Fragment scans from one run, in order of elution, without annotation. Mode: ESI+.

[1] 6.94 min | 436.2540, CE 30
strong (>30%): 149.0228
medium (5-30%): 101.0595 155.9692 167.0352

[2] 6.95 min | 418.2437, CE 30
strong (>30%): 74.0966 88.1119 91.8716 144.0941 183.1045 370.1440

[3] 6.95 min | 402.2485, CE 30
strong (>30%): 88.1122 102.1273 125.0591 156.1109 321.9433 343.1112

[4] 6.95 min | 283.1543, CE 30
strong (>30%): 52.2055 75.4298 97.2594 104.9917 117.7171 267.4300

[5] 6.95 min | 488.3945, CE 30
strong (>30%): 86.8614 88.1121 102.8066 218.9576 319.4268

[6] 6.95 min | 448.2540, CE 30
strong (>30%): 88.1120
medium (5-30%): 51.5515 245.0141 284.8625

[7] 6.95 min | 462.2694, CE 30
strong (>30%): 74.8860 88.1119 102.1276 115.0758 164.9071

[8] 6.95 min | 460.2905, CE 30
strong (>30%): 159.0652 383.3155
medium (5-30%): 88.1120 119.0854

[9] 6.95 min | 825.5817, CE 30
strong (>30%): 146.9817 184.0732 642.4572
medium (5-30%): 620.4759 641.4545 643.4571 766.4494
weak (<5%): 87.0995 93.0701 101.0088 104.1065 125.0003 131.0854 145.0997 147.9861 185.0772 487.2198 642.2609 765.4406

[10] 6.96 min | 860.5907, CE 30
strong (>30%): 184.0731
weak (<5%): 185.0787 231.0774 323.1386 406.9626 659.4676 670.2344 802.5443

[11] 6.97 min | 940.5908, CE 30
strong (>30%): 328.2634
medium (5-30%): 134.8695 184.0733
weak (<5%): 137.0466 189.2298

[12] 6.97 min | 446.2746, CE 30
strong (>30%): 386.3410
medium (5-30%): 76.0522 88.1118 102.1286

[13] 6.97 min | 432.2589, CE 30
strong (>30%): 62.0813 68.9611 88.1118 102.1277 109.1017 146.9022

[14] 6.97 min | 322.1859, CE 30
strong (>30%): 63.7512 74.9534

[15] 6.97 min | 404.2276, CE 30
strong (>30%): 53.0471 88.1119 99.0443 103.0972 205.9341
medium (5-30%): 315.3680

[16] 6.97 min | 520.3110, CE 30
strong (>30%): 88.1119 99.0437 167.0277 276.0020 357.8604 466.9676

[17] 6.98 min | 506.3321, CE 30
strong (>30%): 57.7537 60.3484 75.7867 77.1336 88.1118 99.0439 107.9205 142.4495 206.6492

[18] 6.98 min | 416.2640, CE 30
strong (>30%): 68.5159 88.1118 123.0813 189.3955 211.3862 238.0352

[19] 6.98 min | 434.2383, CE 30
strong (>30%): 59.0604 74.0965 88.1120 97.0646 218.1103

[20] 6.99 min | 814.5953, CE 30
strong (>30%): 184.0732
weak (<5%): 86.0962 124.9997 185.0769 642.4576

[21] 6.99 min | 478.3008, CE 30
strong (>30%): 88.1120 114.4336 118.0858 175.3508 252.2513
medium (5-30%): 89.8246

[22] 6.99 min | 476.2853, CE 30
strong (>30%): 59.0603 62.9248 63.9220 135.8772

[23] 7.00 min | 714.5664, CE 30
strong (>30%): 184.0732
weak (<5%): 86.0966 124.9995 185.0759 339.2671 414.3005

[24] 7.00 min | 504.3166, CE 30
strong (>30%): 58.7319 67.1123 88.1119 94.7326 305.2007

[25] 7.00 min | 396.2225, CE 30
strong (>30%): 59.9544 61.1282 64.2839 81.3412 139.6096 163.4504 184.1353 209.3291 250.5046

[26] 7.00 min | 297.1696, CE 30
strong (>30%): 52.4942 55.9680 67.4868 91.5687 130.3698 223.8896 268.7459 269.6256

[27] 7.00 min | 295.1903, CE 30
strong (>30%): 219.1735 247.9119 283.1104

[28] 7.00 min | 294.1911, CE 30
strong (>30%): 85.3471 128.4977

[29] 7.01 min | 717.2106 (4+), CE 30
strong (>30%): 717.2138
medium (5-30%): 202.1078 216.1233 233.0723 334.7267 409.9200 548.4143 601.0655 642.1697 859.5605 917.0770 1972.4803 2751.6602

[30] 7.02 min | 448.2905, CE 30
strong (>30%): 64.2919 88.1121 135.9266 334.4364

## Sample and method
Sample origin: Caenorhabditis elegans
Acquired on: Thermo Orbitrap ID-X Tribrid
Study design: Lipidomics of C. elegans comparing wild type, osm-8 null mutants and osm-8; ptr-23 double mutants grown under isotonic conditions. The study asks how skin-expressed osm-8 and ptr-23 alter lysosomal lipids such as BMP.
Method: positive mode lipidomics, C18
Medium: NGM plates with OP50, 51 mM NaCl
Time: day 1 adult
Material: whole worms (day 1 adults)
Genotype: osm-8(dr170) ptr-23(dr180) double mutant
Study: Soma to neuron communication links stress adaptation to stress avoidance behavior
